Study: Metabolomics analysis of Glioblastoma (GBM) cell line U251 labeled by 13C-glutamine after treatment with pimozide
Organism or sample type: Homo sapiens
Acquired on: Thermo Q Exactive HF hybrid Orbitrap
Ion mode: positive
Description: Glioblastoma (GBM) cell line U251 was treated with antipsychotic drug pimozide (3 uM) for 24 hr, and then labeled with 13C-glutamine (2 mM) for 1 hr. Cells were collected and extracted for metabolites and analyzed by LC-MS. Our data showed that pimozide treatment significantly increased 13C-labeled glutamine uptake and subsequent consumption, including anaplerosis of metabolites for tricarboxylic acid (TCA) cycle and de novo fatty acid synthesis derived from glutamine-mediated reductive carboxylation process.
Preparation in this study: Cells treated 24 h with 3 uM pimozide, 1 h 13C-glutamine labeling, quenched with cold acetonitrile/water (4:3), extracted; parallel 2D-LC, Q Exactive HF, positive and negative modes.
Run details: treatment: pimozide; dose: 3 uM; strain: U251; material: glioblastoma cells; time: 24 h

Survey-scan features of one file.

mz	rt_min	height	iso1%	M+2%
828.920	12.23	2.9e5	-	-
832.419	12.23	1.9e5	-	-
709.931	12.23	1.5e6	-	-
710.074	12.23	1.4e6	-	-
709.788	12.23	1.1e6	8	-
710.218	12.23	1.0e6	-	-
828.754	12.23	5.8e5	-	-
831.750	12.23	5.0e5	-	-
709.645	12.23	4.4e5	37	-
710.504	12.23	3.8e5	-	-
832.083	12.23	3.6e5	-	-
621.191	12.23	2.2e5	-	-
831.583	12.23	3.5e5	140	-
621.316	12.23	3.1e5	-	-
419.190	12.25	2.4e5	-	-
228.099	12.26	3.1e5	-	-
191.127	12.26	2.0e5	-	-
129.138	12.30	1.2e6	-	-
112.112	12.30	5.1e5	-	-
345.130	12.34	3.4e5	-	-
215.125	12.35	7.1e5	-	-
193.143	12.35	8.4e5	10	-
210.170	12.36	3.2e5	-	-
296.258	12.39	3.1e5	-	-
252.144	12.40	2.1e5	-	-
217.107	12.40	3.5e5	11	-
235.117	12.40	1.9e5	-	-
190.089	12.40	7.4e5	-	-
257.099	12.41	1.0e6	11	-
280.263	12.42	3.5e5	21	-
279.159	12.45	2.1e5	-	-
823.425	12.47	2.7e5	136	-
706.079	12.47	2.1e5	-	-
823.592	12.47	3.7e5	77	-
706.222	12.47	2.5e5	-	-
313.143	12.47	1.9e5	-	-
705.936	12.47	1.8e5	-	-
282.279	12.48	8.1e5	-	-
320.205	12.48	2.0e5	-	-
318.190	12.49	3.1e5	-	-
